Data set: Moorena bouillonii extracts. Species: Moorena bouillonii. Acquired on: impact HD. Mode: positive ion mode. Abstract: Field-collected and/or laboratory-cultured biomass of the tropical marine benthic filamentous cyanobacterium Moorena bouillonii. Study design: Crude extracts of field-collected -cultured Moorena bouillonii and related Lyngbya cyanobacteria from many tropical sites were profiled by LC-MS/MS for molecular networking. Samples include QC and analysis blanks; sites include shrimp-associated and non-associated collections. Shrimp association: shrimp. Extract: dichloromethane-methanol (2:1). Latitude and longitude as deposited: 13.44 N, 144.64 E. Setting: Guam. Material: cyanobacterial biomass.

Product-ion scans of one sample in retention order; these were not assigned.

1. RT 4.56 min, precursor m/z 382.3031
strong (>30%): 300.2208 382.3027
medium (5-30%): 159.0946 173.1120 301.2238 380.3809
weak (<5%): 117.0428 133.0755 160.0980 185.1123

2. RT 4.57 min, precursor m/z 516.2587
strong (>30%): 362.2964 398.2753
medium (5-30%): 363.3004 399.2784 400.2742 401.2787 444.3040 445.3059 480.2807 482.2796

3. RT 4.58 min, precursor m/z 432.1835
strong (>30%): 396.2053 398.2030
medium (5-30%): 169.0341 182.0434 360.2274 361.2305 397.2084 399.2055
weak (<5%): 126.0114 432.1830

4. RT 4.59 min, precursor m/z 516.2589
strong (>30%): 362.2976 398.2752
medium (5-30%): 363.3010 399.2792 400.2729 444.3028 480.2806 481.2851 482.2794
weak (<5%): 401.2775

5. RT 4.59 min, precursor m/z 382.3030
strong (>30%): 300.2211 382.3024
medium (5-30%): 159.0944 173.1138 301.2267 380.3809
weak (<5%): 133.0759 174.1169 185.1136 364.3496

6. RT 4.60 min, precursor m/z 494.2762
strong (>30%): 398.2753 426.2704
medium (5-30%): 162.0906 362.2970 390.2925 399.2790 400.2735 428.2698 434.2532 436.2508

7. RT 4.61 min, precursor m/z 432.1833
strong (>30%): 396.2050 398.2025
medium (5-30%): 169.0343 182.0434 360.2271 361.2303 397.2085 399.2052
weak (<5%): 126.0112 432.1826

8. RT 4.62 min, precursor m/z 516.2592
strong (>30%): 398.2747
medium (5-30%): 362.2969 363.3004 399.2787 400.2726 444.3023 480.2807 481.2849 482.2777
weak (<5%): 401.2744

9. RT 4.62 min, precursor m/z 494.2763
strong (>30%): 398.2748 400.2729 426.2712
medium (5-30%): 162.0906 362.2972 399.2775 427.2729 428.2683 434.2521 436.2494

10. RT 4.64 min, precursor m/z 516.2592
strong (>30%): 398.2748 400.2737
medium (5-30%): 362.2971 399.2783 444.3029 480.2805 482.2784
weak (<5%): 363.2996 401.2759 481.2832

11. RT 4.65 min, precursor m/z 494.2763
strong (>30%): 398.2747 426.2708
medium (5-30%): 162.0908 362.2972 399.2781 400.2730 427.2736 428.2702 434.2525 436.2504

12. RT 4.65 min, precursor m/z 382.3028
strong (>30%): 300.2209 382.3021
medium (5-30%): 133.0754 159.0947 173.1116 185.1110 301.2235 380.3803
weak (<5%): 105.0409 255.1958

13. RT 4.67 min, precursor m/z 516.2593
strong (>30%): 398.2748
medium (5-30%): 362.2975 399.2783 400.2731 401.2760 480.2812 482.2777
weak (<5%): 363.2995 444.3028 481.2831

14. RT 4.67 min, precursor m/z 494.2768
strong (>30%): 398.2754 426.2711
medium (5-30%): 162.0900 362.2971 399.2776 400.2734 427.2743 428.2693 434.2545 436.2506

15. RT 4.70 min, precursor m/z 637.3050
strong (>30%): 393.0800 525.1762 551.2639 552.2691 581.2433 582.2448 637.3038
medium (5-30%): 337.0142 526.1783 531.2374

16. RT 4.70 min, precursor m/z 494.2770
strong (>30%): 398.2751 399.2787 400.2726 426.2701
medium (5-30%): 162.0906 427.2752 428.2682 434.2522 436.2499 462.2508

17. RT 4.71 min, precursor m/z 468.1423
strong (>30%): 394.1895 430.1678 432.1649
medium (5-30%): 169.0342 395.1938 396.1875 431.1711 433.1688 434.1622 468.1415

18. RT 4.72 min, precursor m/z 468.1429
strong (>30%): 394.1897 430.1672 432.1650
medium (5-30%): 169.0341 182.0430 395.1929 396.1879 431.1701 433.1683 434.1626

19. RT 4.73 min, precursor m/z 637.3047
strong (>30%): 393.0790 525.1770 581.2415 582.2438 637.3047
medium (5-30%): 337.0140 469.1134 526.1818 551.2635 552.2672

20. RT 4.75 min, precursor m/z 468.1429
strong (>30%): 394.1894 430.1671 432.1647
medium (5-30%): 169.0343 182.0428 395.1932 396.1870 431.1708 433.1680 434.1617

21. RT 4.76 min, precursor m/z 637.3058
strong (>30%): 393.0791 525.1769 581.2416 582.2448 637.3051
medium (5-30%): 147.0933 337.0141 469.1141 526.1816 551.2634

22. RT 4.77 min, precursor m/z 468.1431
strong (>30%): 394.1900 430.1673 432.1648
medium (5-30%): 169.0343 182.0431 395.1934 396.1875 431.1705 433.1682 434.1630

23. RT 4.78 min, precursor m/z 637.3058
strong (>30%): 393.0792 525.1776 581.2419 582.2460 637.3052
medium (5-30%): 337.0148 469.1129 526.1823 551.2646 552.2687

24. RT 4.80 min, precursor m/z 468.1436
strong (>30%): 394.1897 430.1674 432.1650
medium (5-30%): 169.0341 182.0435 395.1932 396.1875 431.1708 433.1676 434.1619

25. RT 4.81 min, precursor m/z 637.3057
strong (>30%): 337.0144 393.0799 525.1772 581.2411 582.2449 637.3037
medium (5-30%): 147.0938 526.1832 551.2637 552.2672

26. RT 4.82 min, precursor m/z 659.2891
strong (>30%): 659.2859
medium (5-30%): 105.0431 656.3291 657.3338 657.4318
weak (<5%): 495.2603

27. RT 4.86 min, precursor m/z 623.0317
strong (>30%): 477.9856 540.0035 558.0145 623.0314
medium (5-30%): 331.9438 393.9633 413.9702 415.9653 455.9824 475.9899

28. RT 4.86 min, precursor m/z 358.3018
strong (>30%): 105.0411
medium (5-30%): 106.0452 122.0700 358.3012
weak (<5%): 95.0559 103.0248 148.0520 190.1026 204.1212

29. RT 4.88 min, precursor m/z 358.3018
strong (>30%): 105.0413
medium (5-30%): 106.0447 122.0702 358.3014
weak (<5%): 79.0220 103.0251 148.0517

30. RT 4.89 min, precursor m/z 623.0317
strong (>30%): 477.9851 540.0035 623.0317
medium (5-30%): 393.9638 413.9706 415.9661 455.9824 475.9902 541.0059 558.0147

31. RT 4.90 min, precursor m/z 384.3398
strong (>30%): 352.3115 366.3280
medium (5-30%): 120.0753 353.3161 367.3311 384.3383
weak (<5%): 88.0447 142.0623 354.3196

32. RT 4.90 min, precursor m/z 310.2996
strong (>30%): 228.2159
medium (5-30%): 229.2191 310.2993
weak (<5%): 88.0447 102.0621

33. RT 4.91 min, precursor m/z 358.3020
strong (>30%): 105.0413
medium (5-30%): 106.0446 122.0700 358.3013
weak (<5%): 79.0218 103.0255 148.0521 190.1023

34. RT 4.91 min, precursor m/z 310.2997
strong (>30%): 228.2158
medium (5-30%): 229.2186 310.2995
weak (<5%): 88.0449 102.0622

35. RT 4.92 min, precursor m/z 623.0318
strong (>30%): 477.9849 540.0034 623.0316
medium (5-30%): 393.9637 413.9708 415.9661 455.9821 475.9893 558.0153 621.2704

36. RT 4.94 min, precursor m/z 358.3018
strong (>30%): 105.0411
medium (5-30%): 106.0446 122.0700 148.0516 358.3012
weak (<5%): 103.0251

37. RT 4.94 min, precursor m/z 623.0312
strong (>30%): 477.9848 540.0038 623.0316
medium (5-30%): 393.9637 413.9707 415.9655 455.9823 475.9899 558.0146 621.2714

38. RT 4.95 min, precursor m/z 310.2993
strong (>30%): 228.2158
medium (5-30%): 229.2184 310.2991
weak (<5%): 83.0540 88.0446 102.0628

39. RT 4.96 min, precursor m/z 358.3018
strong (>30%): 105.0413
medium (5-30%): 106.0447 122.0699 358.3011
weak (<5%): 79.0215 103.0253 148.0527 190.1032

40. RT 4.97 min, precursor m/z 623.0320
strong (>30%): 477.9847 540.0039 623.0312
medium (5-30%): 331.9437 393.9628 413.9713 415.9657 455.9832 475.9893 558.0145

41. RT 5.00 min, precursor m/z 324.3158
strong (>30%): 324.3153
medium (5-30%): 88.0813 142.0989 156.1154 170.1327 184.1495 198.1667 212.1838 226.2000 254.2326

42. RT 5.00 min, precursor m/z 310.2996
strong (>30%): 228.2159
medium (5-30%): 229.2187 310.2983
weak (<5%): 88.0450 102.0631

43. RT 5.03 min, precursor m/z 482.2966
strong (>30%): 364.3126 400.2910
medium (5-30%): 365.3159 401.2938 402.2874 446.3183
weak (<5%): 366.3221 403.2938 447.3211 482.2953

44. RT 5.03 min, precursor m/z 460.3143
strong (>30%): 364.3127 392.3090 400.2910
medium (5-30%): 162.0905 365.3154 393.3126 401.2931 402.2892 428.2881 430.2856

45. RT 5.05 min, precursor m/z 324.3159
strong (>30%): 324.3159
medium (5-30%): 71.0523 88.0809 142.0983 156.1157 170.1332 184.1495 198.1668 212.1831 254.2324

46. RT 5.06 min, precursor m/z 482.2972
strong (>30%): 364.3126 400.2904
medium (5-30%): 365.3159 401.2942 402.2890 446.3187
weak (<5%): 366.3186 403.2921 447.3209 482.2963

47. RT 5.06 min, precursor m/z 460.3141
strong (>30%): 364.3126 392.3084 400.2906
medium (5-30%): 162.0906 365.3157 393.3129 401.2936 402.2877 428.2850 430.2825

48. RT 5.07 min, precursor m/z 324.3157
strong (>30%): 324.3153
medium (5-30%): 83.0535 88.0811 156.1156 170.1330 184.1495 198.1667 212.1834 226.1986 254.2314

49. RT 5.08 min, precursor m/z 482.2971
strong (>30%): 364.3127
medium (5-30%): 365.3162 400.2910 401.2944 402.2880 446.3194
weak (<5%): 366.3185 447.3217

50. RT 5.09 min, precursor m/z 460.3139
strong (>30%): 364.3127 392.3085
medium (5-30%): 162.0907 365.3159 393.3116 400.2906 401.2938 402.2894 428.2875
weak (<5%): 102.0626

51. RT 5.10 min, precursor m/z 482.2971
strong (>30%): 364.3125
medium (5-30%): 365.3160 400.2905 446.3184
weak (<5%): 366.3183 401.2937 402.2883 447.3213

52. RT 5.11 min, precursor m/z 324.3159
strong (>30%): 324.3163
medium (5-30%): 88.0810 142.0983 156.1149 157.1170 170.1314 184.1501 198.1680 212.1838 254.2327

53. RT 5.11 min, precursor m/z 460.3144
strong (>30%): 364.3125 392.3083
medium (5-30%): 162.0906 365.3158 393.3119 400.2904 401.2931 402.2890 428.2864
weak (<5%): 102.0618

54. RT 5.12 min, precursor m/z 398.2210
strong (>30%): 362.2421 398.2205
medium (5-30%): 126.0116 169.0339 182.0429 363.2464 364.3118
weak (<5%): 168.0263 304.1974 364.2415

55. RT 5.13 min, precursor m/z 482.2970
strong (>30%): 364.3129
medium (5-30%): 365.3163 400.2910 446.3187
weak (<5%): 366.3185 401.2954 402.2894 447.3221

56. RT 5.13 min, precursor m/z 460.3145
strong (>30%): 364.3128 392.3087
medium (5-30%): 162.0905 365.3164 393.3123 400.2908 401.2949 402.2889 428.2877
weak (<5%): 102.0623

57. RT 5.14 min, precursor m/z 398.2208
strong (>30%): 362.2425 398.2201
medium (5-30%): 169.0342 182.0426 363.2452 364.2433 364.3127
weak (<5%): 126.0108 170.0403 304.1982

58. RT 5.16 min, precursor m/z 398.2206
strong (>30%): 362.2422 398.2211
medium (5-30%): 126.0107 169.0340 182.0429 363.2450 364.3125
weak (<5%): 170.0404 210.0780 364.2393

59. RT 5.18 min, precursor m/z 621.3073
strong (>30%): 477.9851 535.2684 536.2709 540.0037 621.3064
medium (5-30%): 393.9636 413.9702 455.9832 475.9895 558.0142

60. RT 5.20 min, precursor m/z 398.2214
strong (>30%): 362.2417 364.3136 398.2208
medium (5-30%): 105.0417 126.0099 169.0346 182.0426 304.1960 363.2460 363.3363

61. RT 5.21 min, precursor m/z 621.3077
strong (>30%): 477.9854 535.2680 540.0038 558.0145 621.3074
medium (5-30%): 393.9637 415.9666 455.9821 475.9894 536.2707

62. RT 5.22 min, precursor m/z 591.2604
strong (>30%): 591.2597
medium (5-30%): 485.2328 515.2424 531.2358 532.2460 559.2296 560.2350
weak (<5%): 210.1332 486.1967 551.2644

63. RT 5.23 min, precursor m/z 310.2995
strong (>30%): 72.0110 310.2988
medium (5-30%): 100.0475 114.0641 128.0815 142.0983 156.1158 170.1316 184.1485
weak (<5%): 212.1826

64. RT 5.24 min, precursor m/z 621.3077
strong (>30%): 477.9854 535.2677 536.2722 540.0035 558.0149 621.3068
medium (5-30%): 393.9627 455.9834 475.9896 541.0063

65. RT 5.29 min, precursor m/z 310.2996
strong (>30%): 72.0109 310.2993
medium (5-30%): 83.0539 100.0459 114.0641 128.0811 142.0984 156.1159 170.1319 184.1488

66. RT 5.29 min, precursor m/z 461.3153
strong (>30%): 461.3177
medium (5-30%): 105.0411 187.0547 225.0293 322.3018 392.3122 424.2359 425.2413 426.2336
weak (<5%): 117.0418

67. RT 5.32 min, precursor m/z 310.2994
strong (>30%): 72.0107 310.2988
medium (5-30%): 100.0464 114.0638 128.0814 142.0986 156.1155 170.1322 184.1504
weak (<5%): 212.1829

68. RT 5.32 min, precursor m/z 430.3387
strong (>30%): 362.3321 394.3620 396.2034
medium (5-30%): 95.0561 100.0829 245.2126 280.2506 312.2781 363.3367 398.3159

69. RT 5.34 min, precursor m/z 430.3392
strong (>30%): 362.3329
medium (5-30%): 83.0537 95.0551 100.0812 280.2497 312.2794 363.3340 394.3606 396.2044 398.3076

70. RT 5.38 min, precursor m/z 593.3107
strong (>30%): 551.2649 593.3113
medium (5-30%): 117.0420 210.1315 245.0789 533.2560 534.2574 550.2561 552.2647 591.2866

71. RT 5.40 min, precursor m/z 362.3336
strong (>30%): 105.0412
medium (5-30%): 83.0535 106.0445 107.0572 122.0695 133.0770 256.2472 348.2645 360.3174 362.3325

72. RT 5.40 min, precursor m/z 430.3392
strong (>30%): 362.3333 394.3599
medium (5-30%): 95.0557 100.0833 105.0409 121.0751 280.2542 363.3371 395.3622 398.3052

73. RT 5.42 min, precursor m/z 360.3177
strong (>30%): 105.0415
medium (5-30%): 122.0700 360.3168
weak (<5%): 83.0547 95.0559 103.0261 106.0440 121.0734 256.2513

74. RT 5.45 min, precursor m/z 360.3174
strong (>30%): 105.0413
medium (5-30%): 106.0444 122.0701 360.3186
weak (<5%): 79.0210 95.0549 103.0254 109.0728 256.2494

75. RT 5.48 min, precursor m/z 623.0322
strong (>30%): 477.9859 540.0042 623.0314
medium (5-30%): 331.9442 393.9635 413.9702 415.9665 455.9824 475.9898 558.0151

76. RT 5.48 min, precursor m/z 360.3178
strong (>30%): 105.0413
medium (5-30%): 106.0449 122.0699 360.3175
weak (<5%): 79.0206 81.0381 83.0525 95.0540 221.2106 256.2507

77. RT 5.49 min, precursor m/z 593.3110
strong (>30%): 533.2505 551.2632 593.3096
medium (5-30%): 117.0408 178.1019 210.1295 513.3860 534.2575 552.2667 575.3021

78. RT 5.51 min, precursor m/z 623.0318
strong (>30%): 477.9854 540.0037 558.0149 623.0317
medium (5-30%): 331.9437 393.9637 413.9716 415.9668 455.9832 475.9887

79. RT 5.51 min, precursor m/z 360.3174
strong (>30%): 105.0414
medium (5-30%): 106.0444 122.0703 360.3186
weak (<5%): 85.0706 95.0562 103.0243 109.0736 256.2479

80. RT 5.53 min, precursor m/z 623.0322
strong (>30%): 477.9852 540.0042 558.0146 623.0320
medium (5-30%): 331.9443 393.9631 413.9716 415.9667 455.9832 475.9900

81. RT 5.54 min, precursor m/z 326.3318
strong (>30%): 256.2487 326.3314
medium (5-30%): 257.2525
weak (<5%): 85.0693 88.0451 102.0628 116.0790 144.1150 158.1321 258.2575

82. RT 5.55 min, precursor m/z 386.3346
strong (>30%): 105.0411 386.3341
medium (5-30%): 122.0705 123.0904 148.0505 304.2533
weak (<5%): 95.0565 106.0436 109.0742 163.1237

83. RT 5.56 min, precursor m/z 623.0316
strong (>30%): 477.9853 540.0043 623.0317
medium (5-30%): 331.9435 393.9634 413.9712 415.9670 455.9821 475.9893 558.0154

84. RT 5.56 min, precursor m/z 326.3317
strong (>30%): 256.2489 326.3313
medium (5-30%): 257.2519
weak (<5%): 88.0447 102.0629 130.0979 144.1144 158.1328 172.1488 284.2833

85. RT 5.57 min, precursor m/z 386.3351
strong (>30%): 105.0414 386.3341
medium (5-30%): 122.0696 304.2536
weak (<5%): 103.0261 106.0449 121.0746 123.0915 135.0901 148.0514

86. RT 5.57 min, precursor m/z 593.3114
strong (>30%): 551.2647 593.3096
medium (5-30%): 210.1299 533.2532 534.2526 552.2676 575.2964 576.3038
weak (<5%): 117.0425 299.0520

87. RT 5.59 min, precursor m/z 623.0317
strong (>30%): 477.9855 540.0035 623.0316
medium (5-30%): 331.9444 393.9632 413.9701 415.9666 455.9825 475.9895 558.0151

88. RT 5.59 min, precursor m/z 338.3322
strong (>30%): 256.2491
medium (5-30%): 257.2523 338.3320
weak (<5%): 88.0448 102.0624

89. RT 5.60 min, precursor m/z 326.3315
strong (>30%): 256.2495 326.3320
medium (5-30%): 257.2523
weak (<5%): 74.0271 88.0434 102.0626 130.0967 158.1332 172.1467

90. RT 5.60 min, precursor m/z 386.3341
strong (>30%): 105.0413 386.3339
medium (5-30%): 122.0701 304.2515
weak (<5%): 95.0549 106.0462 109.0727 135.0919 163.1255 305.2580

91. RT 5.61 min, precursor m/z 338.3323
strong (>30%): 256.2491
medium (5-30%): 257.2525 338.3321
weak (<5%): 88.0446 102.0623

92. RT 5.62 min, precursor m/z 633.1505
strong (>30%): 633.1499
medium (5-30%): 223.0461 286.9953 299.0497 301.0475 355.0602 356.0598 357.0596
weak (<5%): 284.9960 361.0180

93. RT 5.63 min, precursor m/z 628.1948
strong (>30%): 223.0470 284.9977 299.0500 355.0605 356.0624
medium (5-30%): 225.0276 281.0382 357.0588 359.0191 371.0908

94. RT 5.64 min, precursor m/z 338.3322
strong (>30%): 256.2489
medium (5-30%): 257.2522 338.3318
weak (<5%): 88.0448 102.0623

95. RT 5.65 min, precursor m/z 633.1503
strong (>30%): 633.1492
medium (5-30%): 223.0473 224.0483 286.9964 299.0522 300.0511 301.0485 355.0611 356.0633 357.0606

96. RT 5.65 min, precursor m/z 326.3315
strong (>30%): 256.2489 326.3323
medium (5-30%): 257.2521
weak (<5%): 88.0435 102.0619 114.0637 116.0796 158.1331 172.1460 284.2832

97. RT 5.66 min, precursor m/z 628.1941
strong (>30%): 223.0469 284.9977 299.0499 355.0607 356.0622
medium (5-30%): 224.0481 225.0264 357.0591 359.0200 371.0913

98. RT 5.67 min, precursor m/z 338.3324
strong (>30%): 256.2491
medium (5-30%): 257.2526 338.3319
weak (<5%): 88.0447 102.0623

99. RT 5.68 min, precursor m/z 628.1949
strong (>30%): 223.0465 225.0257 284.9964 299.0491 355.0607 356.0617
medium (5-30%): 281.0376 357.0583 359.0201 371.0923

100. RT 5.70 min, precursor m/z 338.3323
strong (>30%): 256.2490
medium (5-30%): 257.2523 338.3318
weak (<5%): 88.0448 102.0623
